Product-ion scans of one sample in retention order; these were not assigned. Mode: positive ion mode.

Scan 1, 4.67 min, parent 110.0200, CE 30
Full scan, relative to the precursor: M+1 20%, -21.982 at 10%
Peak m/z	Relative
42.0338	22
68.9933	5
69.9936	6
77.9987	47
78.9989	46
83.9968	4
87.0040	35
88.0042	100
89.0083	24
90.0080	6
97.0095	8
98.0137	11
99.0137	3
110.0200	72

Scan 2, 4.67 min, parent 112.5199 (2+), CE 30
Peak m/z	Relative
70.9912	6
79.9967	49
80.4979	3
80.9952	5
84.9944	12
89.0019	44
90.0005	6
91.5046	100
92.0056	9
92.5033	14
100.5099	81
101.0109	10
101.5086	11
112.5190	8
117.9595	15
132.5316	3
135.9702	10
140.9755	9

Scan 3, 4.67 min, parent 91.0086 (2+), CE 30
Peak m/z	Relative
44.0495	100
44.3635	64
53.7210	60
54.0215	64
83.3471	63
108.9115	60
116.4365	64

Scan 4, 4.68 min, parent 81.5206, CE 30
Peak m/z	Relative
54.0339	100

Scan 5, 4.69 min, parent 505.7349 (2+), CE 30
Peak m/z	Relative
129.0547	77
159.3523	12
164.7497	15
172.8162	12
248.9915	17
434.2258	12
627.3304	20
629.3340	100
630.3419	27
645.3320	15
647.3456	34
691.3352	100
692.3453	22
693.3345	14
732.3544	15
733.3521	13
959.0178	13

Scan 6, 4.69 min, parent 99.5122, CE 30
Peak m/z	Relative
58.0290	73
69.0337	77
72.0444	100
82.0653	84

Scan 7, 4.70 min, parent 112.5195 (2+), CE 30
Peak m/z	Relative
70.9913	6
79.9967	58
80.4972	4
80.9954	6
84.9945	13
89.0020	47
89.5031	4
90.0007	5
91.5047	100
92.0056	11
92.5034	16
100.5099	84
101.0111	11
101.5087	13
112.5189	8
117.9595	16
135.9703	10
140.9755	10

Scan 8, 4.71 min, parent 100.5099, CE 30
Peak m/z	Relative
59.0604	100
60.0444	16

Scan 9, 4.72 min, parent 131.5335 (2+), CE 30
Peak m/z	Relative
69.9937	4
78.9990	16
79.9967	3
86.0965	42
88.0043	17
90.5070	100
91.0089	6
91.5047	11
99.5122	87
100.0141	6
100.5099	10
111.0202	86
111.5219	7
112.0179	10
115.9641	4
131.5335	7
133.9747	4
138.9802	4

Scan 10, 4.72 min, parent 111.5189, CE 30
Peak m/z	Relative
42.0338	27
69.9936	9
70.9918	3
78.9990	100
79.9967	41
83.9967	33
84.9946	9
88.0042	69
89.0019	33
91.0090	11
93.0019	5
97.0097	4
97.9997	9
98.9612	2
98.9975	3
100.0140	8

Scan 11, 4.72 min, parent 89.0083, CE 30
Peak m/z	Relative
44.0495	83
46.0652	59
47.0685	28
72.0443	100
77.9989	33
87.0038	30

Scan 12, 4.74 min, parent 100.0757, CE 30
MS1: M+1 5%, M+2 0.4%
Peak m/z	Relative
59.0604	1
100.0756	100

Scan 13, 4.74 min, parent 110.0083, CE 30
Peak m/z	Relative
42.0338	24
68.9933	6
69.9936	8
77.9987	50
78.9989	62
82.9967	2
83.9967	5
87.0040	32
88.0042	100
89.0083	19
90.0080	4
97.0095	7
98.0135	10
99.0136	2

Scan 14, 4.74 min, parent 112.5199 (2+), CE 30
Peak m/z	Relative
70.9914	7
79.9967	56
80.4977	4
80.9954	8
84.9945	12
89.0020	45
90.0007	7
91.5046	100
92.0059	11
92.5033	16
100.5099	77
101.0110	10
101.5087	11
112.5191	9
117.9595	15
132.5311	5
135.9700	9
140.9755	11

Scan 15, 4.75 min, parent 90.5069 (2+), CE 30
Peak m/z	Relative
44.0495	100
46.7807	3
53.5390	4
54.3556	3
73.8258	4
90.5068	6
173.4003	3
180.6917	4

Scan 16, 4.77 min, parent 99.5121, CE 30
Peak m/z	Relative
58.0289	100
69.0335	99
72.0444	59
74.1085	44
83.0858	60

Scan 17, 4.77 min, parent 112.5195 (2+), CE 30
Peak m/z	Relative
70.9914	6
79.9966	54
80.9952	7
84.9944	13
89.0019	40
89.5029	5
90.0006	6
91.5046	100
92.0059	12
92.5034	14
100.5099	83
101.0110	9
101.5086	13
112.5189	8
117.9595	15
132.5311	4
135.9700	10
140.9756	10

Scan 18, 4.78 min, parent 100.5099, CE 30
Peak m/z	Relative
59.0604	100
60.0444	12

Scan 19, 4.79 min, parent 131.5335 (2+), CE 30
Peak m/z	Relative
69.9936	4
78.9989	17
86.0963	42
88.0041	19
89.0018	3
90.5068	100
91.0088	7
91.5045	12
99.5121	92
100.0140	6
100.5098	12
111.0201	96
111.5218	9
112.0177	11
115.9639	5
131.5333	9
133.9744	4
138.9800	4

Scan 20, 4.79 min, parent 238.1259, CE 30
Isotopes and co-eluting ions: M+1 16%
Peak m/z	Relative
92.9172	1
117.1088	1
167.9270	1
238.1258	100

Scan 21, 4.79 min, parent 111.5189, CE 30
Peak m/z	Relative
42.0338	26
69.9935	11
70.9919	3
78.9989	100
79.9967	39
83.9967	29
84.9944	12
88.0042	61
89.0019	26
91.0092	9
93.0017	4
93.9999	2
97.0092	4
97.9999	9
98.9615	3
98.9974	2
100.0136	8

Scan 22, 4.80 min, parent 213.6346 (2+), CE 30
Peak m/z	Relative
57.0699	49
71.0856	20
129.0433	11
150.5771	9
172.6083	79
173.1100	14
181.6134	10
193.1216	100
193.6234	16
213.6348	83
217.0617	13
218.0682	8
234.1482	16
244.0846	9
245.0795	8
284.1152	11
286.1326	10
300.1482	10

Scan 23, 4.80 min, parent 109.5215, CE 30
Peak m/z	Relative
42.0338	17
68.9934	11
77.0012	5
77.9987	100
82.9965	7
86.0064	4
87.0040	69
89.0082	48
90.0087	5
98.0136	24

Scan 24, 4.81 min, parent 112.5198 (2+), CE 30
Peak m/z	Relative
70.9914	6
79.9967	52
80.4975	4
80.9954	8
84.9944	11
89.0019	46
90.0006	5
91.5046	100
92.0058	11
92.5033	13
100.5099	76
101.0109	8
101.5086	12
112.5188	8
117.9594	14
132.5314	4
135.9701	9
140.9754	9

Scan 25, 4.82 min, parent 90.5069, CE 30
Peak m/z	Relative
44.0495	100
88.0041	3

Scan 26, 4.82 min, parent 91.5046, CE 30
Peak m/z	Relative
43.7423	68
44.0496	70
44.5607	67
45.0529	100
54.3300	66
69.8618	64
75.5309	75
78.3573	75
88.1927	63

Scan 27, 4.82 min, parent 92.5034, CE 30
Peak m/z	Relative
47.6568	65
50.1353	61
52.0183	100
56.6284	61
79.2239	60
85.7095	67

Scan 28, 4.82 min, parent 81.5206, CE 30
Peak m/z	Relative
40.0182	14
54.0339	100

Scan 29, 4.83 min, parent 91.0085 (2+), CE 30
Peak m/z	Relative
43.2465	76
44.0494	100
48.7002	84
56.3203	87
88.0042	98
97.4054	90

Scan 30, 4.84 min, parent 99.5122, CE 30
Peak m/z	Relative
44.9642	67
69.0334	100
72.0445	77
83.0852	65
92.8832	61

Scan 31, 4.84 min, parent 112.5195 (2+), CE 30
Peak m/z	Relative
70.9913	7
79.9967	52
80.4978	4
80.9953	8
84.9945	11
89.0019	44
90.0008	6
91.5046	100
92.0058	13
92.5033	13
100.5099	79
101.0108	9
101.5087	12
112.5190	9
117.9595	16
132.5311	4
135.9701	11
140.9756	10

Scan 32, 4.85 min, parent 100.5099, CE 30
Peak m/z	Relative
59.0604	100
60.0445	11

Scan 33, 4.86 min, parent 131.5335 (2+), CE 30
Peak m/z	Relative
69.9936	4
78.9989	16
86.0964	38
88.0042	18
89.0019	2
90.5069	100
91.0088	6
91.5046	12
99.5122	89
100.0141	6
100.5098	10
111.0201	100
111.5218	9
112.0178	12
115.9640	5
131.5334	9
133.9747	4
138.9800	4

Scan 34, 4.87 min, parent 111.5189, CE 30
Peak m/z	Relative
42.0338	27
69.9936	10
70.9917	4
78.9989	100
79.9966	37
83.9967	29
84.9944	9
88.0042	65
89.0019	25
91.0088	10
93.0019	5
97.0094	3
97.9996	8
98.0073	2
98.9974	4
100.0137	8

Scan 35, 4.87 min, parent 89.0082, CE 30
Peak m/z	Relative
44.0494	92
46.0653	88
47.0686	26
72.0444	100
77.9988	29
87.0039	31
89.0079	24

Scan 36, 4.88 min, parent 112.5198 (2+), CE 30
Peak m/z	Relative
70.9913	7
79.9967	50
80.4973	4
80.9954	6
84.9944	12
89.0019	43
90.0006	6
91.5046	100
92.0055	10
92.5033	13
100.5099	83
101.0110	9
101.5086	12
112.5189	8
117.9594	16
132.5309	5
135.9700	9
140.9755	10

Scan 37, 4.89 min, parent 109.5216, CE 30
Peak m/z	Relative
42.0338	18
68.9934	10
77.0011	7
77.9987	100
82.9964	5
86.0064	7
87.0040	77
89.0082	47
90.0087	5
98.0136	24
99.0136	3

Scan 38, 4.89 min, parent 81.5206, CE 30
Peak m/z	Relative
42.0338	25
54.0339	100
63.9034	15
74.8820	15

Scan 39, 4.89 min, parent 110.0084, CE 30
Peak m/z	Relative
42.0338	27
68.9934	6
69.9936	7
77.9987	54
78.9989	64
82.9965	2
83.9967	6
87.0040	33
88.0042	100
89.0082	24
90.0082	5
97.0094	8
98.0135	9
99.0135	3

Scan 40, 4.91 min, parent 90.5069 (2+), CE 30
Peak m/z	Relative
44.0495	100

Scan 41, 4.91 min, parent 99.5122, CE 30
Peak m/z	Relative
58.0289	100
69.0334	61
72.0444	45
72.0806	37
82.0648	35
83.0129	36

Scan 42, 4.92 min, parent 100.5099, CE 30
Peak m/z	Relative
59.0604	100
60.0443	12

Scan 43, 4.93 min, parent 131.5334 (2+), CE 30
Peak m/z	Relative
69.9936	4
78.9989	16
86.0964	32
88.0042	17
89.0019	3
90.5068	98
91.0088	6
91.5046	11
99.5121	83
100.0140	5
100.5098	10
111.0201	100
111.5218	8
112.0177	12
115.9639	4
131.5334	9
133.9745	4
138.9800	4

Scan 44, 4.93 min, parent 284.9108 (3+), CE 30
Peak m/z	Relative
95.0857	3
98.9616	3
109.1013	3
116.9718	19
123.1174	2
139.9880	16
215.8892	24
217.9046	5
220.8681	14
233.8997	67
238.8787	14
243.8841	100
256.9160	53
257.9181	3
261.8946	78
284.9107	100
297.9424	3
325.9378	9

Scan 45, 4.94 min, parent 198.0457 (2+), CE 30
Peak m/z	Relative
57.0699	100
58.0731	16
139.9883	13
141.0004	30
141.9834	28
170.0272	12
212.0748	18
254.9729	25
255.9751	29
256.9685	95
257.9708	10
272.9854	16
273.9877	9
274.9794	62
275.9826	8
295.9990	8
297.0017	11
297.9949	63

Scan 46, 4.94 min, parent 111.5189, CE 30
Peak m/z	Relative
42.0338	30
69.9935	13
70.9917	3
78.9989	100
79.9967	39
83.9967	29
84.9944	12
88.0042	68
89.0019	28
91.0091	11
93.0018	5
93.9997	3
97.0094	3
97.9998	13
98.0069	2
98.9613	3
98.9976	4
100.0139	7

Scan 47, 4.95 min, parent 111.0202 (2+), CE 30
Peak m/z	Relative
69.9936	6
78.9989	51
79.9965	5
83.9967	13
88.0042	30
89.0018	3
90.5069	100
91.0088	7
91.5045	10
97.9999	3
99.5121	75
100.0139	5
100.5096	7
111.0201	58
115.9639	15
131.5332	4
133.9745	8
138.9799	9

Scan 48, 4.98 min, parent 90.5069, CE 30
Peak m/z	Relative
42.1714	4
44.0495	100
55.4444	4
62.4223	4
67.1649	4
79.7349	4

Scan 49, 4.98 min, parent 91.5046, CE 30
Peak m/z	Relative
44.0494	61
45.0529	100
46.5254	50
87.8460	49

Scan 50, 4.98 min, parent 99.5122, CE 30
Peak m/z	Relative
58.0289	50
58.9741	32
69.0335	100
72.0446	51
82.0653	41
83.0853	41

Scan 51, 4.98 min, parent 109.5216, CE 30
Peak m/z	Relative
42.0338	19
68.9933	15
77.0011	6
77.9987	100
82.9965	10
86.0063	3
87.0039	51
89.0082	44
90.0083	4
98.0135	21
99.0133	3

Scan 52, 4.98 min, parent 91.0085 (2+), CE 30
Peak m/z	Relative
44.0495	84
47.9645	83
48.6732	79
49.9624	77
77.4702	100
85.4018	77

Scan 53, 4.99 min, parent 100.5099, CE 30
Peak m/z	Relative
59.0604	100
60.0444	14

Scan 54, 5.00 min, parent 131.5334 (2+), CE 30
Peak m/z	Relative
69.9935	4
78.9989	17
79.9965	2
86.0963	32
88.0042	17
90.5068	100
91.0088	5
91.5045	12
99.5121	83
100.0140	6
100.5097	9
111.0201	100
111.5218	8
112.0177	10
115.9639	5
131.5334	8
133.9744	3
138.9800	4

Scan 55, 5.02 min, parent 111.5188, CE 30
Peak m/z	Relative
42.0338	31
69.9936	12
70.9916	5
78.9989	100
79.9966	40
83.9967	40
84.9942	12
88.0042	71
89.0018	27
91.0088	16
92.0058	2
93.0018	7
97.0095	3
98.0003	7
98.0072	2
98.9614	2
98.9977	4
100.0142	7

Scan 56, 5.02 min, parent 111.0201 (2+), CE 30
Peak m/z	Relative
69.9936	6
78.9989	44
79.9967	4
83.9967	14
88.0042	27
89.0017	3
90.5069	100
91.0089	5
91.5046	9
97.9999	4
99.5122	62
100.0141	4
100.5099	6
111.0201	49
115.9640	12
131.5331	3
133.9745	6
138.9800	7

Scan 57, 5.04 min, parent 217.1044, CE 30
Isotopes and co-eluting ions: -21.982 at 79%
Peak m/z	Relative
135.9266	7
176.9520	3
199.1489	3
208.2145	2
217.1044	100

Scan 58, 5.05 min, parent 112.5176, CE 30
Peak m/z	Relative
42.0338	28
70.9914	12
79.9966	100
80.9952	14
84.9944	31
85.9930	4
89.0019	83
90.0006	12
92.0055	15
93.9998	5
98.0072	5
98.9975	11
101.0111	15

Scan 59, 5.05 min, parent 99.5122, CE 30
Peak m/z	Relative
58.0287	50
69.0334	100
72.0444	43
82.0650	49
91.9828	35

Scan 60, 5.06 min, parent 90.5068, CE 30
Peak m/z	Relative
44.0494	100
78.2810	4

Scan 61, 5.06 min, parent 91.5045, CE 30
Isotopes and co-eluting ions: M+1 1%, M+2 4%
Peak m/z	Relative
42.3245	96
50.2939	100
62.2839	96
86.6098	92

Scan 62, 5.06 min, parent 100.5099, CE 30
Peak m/z	Relative
59.0604	100
60.0444	14

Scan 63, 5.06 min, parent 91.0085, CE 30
Peak m/z	Relative
40.6914	74
40.7010	82
45.2268	74
48.0034	80
53.5418	73
54.3565	68
55.4608	100
84.4955	74

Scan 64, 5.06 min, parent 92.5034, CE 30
Peak m/z	Relative
51.9030	100

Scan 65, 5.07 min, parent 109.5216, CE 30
Peak m/z	Relative
42.0338	19
68.9934	11
77.0011	6
77.9987	100
82.9966	5
86.0063	5
87.0040	64
89.0082	47
90.0082	4
98.0135	23
99.0134	2

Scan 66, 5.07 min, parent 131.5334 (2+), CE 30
Peak m/z	Relative
69.9936	4
78.9989	16
79.9966	2
86.0964	28
88.0042	15
90.5069	100
91.0088	6
91.5046	12
99.5121	80
100.0140	6
100.5098	9
111.0201	94
111.5218	9
112.0178	11
115.9640	5
131.5334	8
133.9745	3
138.9801	4

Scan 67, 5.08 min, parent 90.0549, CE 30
Peak m/z	Relative
44.0495	100
90.0549	53

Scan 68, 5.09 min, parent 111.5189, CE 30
Peak m/z	Relative
42.0338	28
69.9937	11
70.9918	5
78.9989	100
79.9966	36
83.9968	27
84.9946	8
88.0042	64
89.0018	23
91.0090	10
92.0060	3
93.0020	5
97.0095	2
97.9998	9
98.0070	3
98.9976	5
100.0140	7

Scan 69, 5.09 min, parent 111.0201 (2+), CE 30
Peak m/z	Relative
69.9936	6
78.9989	44
79.9966	4
83.9967	15
88.0042	23
89.0018	3
90.5069	100
91.0089	6
91.5045	9
97.9997	3
99.5121	61
100.0139	3
100.5099	6
111.0201	51
115.9639	12
131.5332	4
133.9747	6
138.9800	9

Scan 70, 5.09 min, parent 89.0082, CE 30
Peak m/z	Relative
44.0494	98
46.0650	100
72.0443	90

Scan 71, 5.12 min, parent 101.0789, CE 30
Peak m/z	Relative
59.0603	100
60.0443	12
101.0790	59

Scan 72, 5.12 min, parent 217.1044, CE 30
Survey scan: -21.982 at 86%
Peak m/z	Relative
60.3888	2
63.4741	2
124.4171	2
132.7960	2
135.9251	4
217.1043	100

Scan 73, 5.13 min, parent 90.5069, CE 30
Peak m/z	Relative
44.0494	100
44.9810	4
73.9801	3
78.9991	4

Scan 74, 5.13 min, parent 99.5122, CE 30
Peak m/z	Relative
58.0288	100
69.0331	52

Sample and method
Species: Lacticaseibacillus casei
MS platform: Thermo Orbitrap Exploris 120
Medium: MRS
Time: 2 hours
Treatment: hydrogen peroxide oxidative stress
Genotype: evolved strain
Method: positive ion mode, reversed phase
Material: bacterial cells
Dose: 1.5 mM
Project: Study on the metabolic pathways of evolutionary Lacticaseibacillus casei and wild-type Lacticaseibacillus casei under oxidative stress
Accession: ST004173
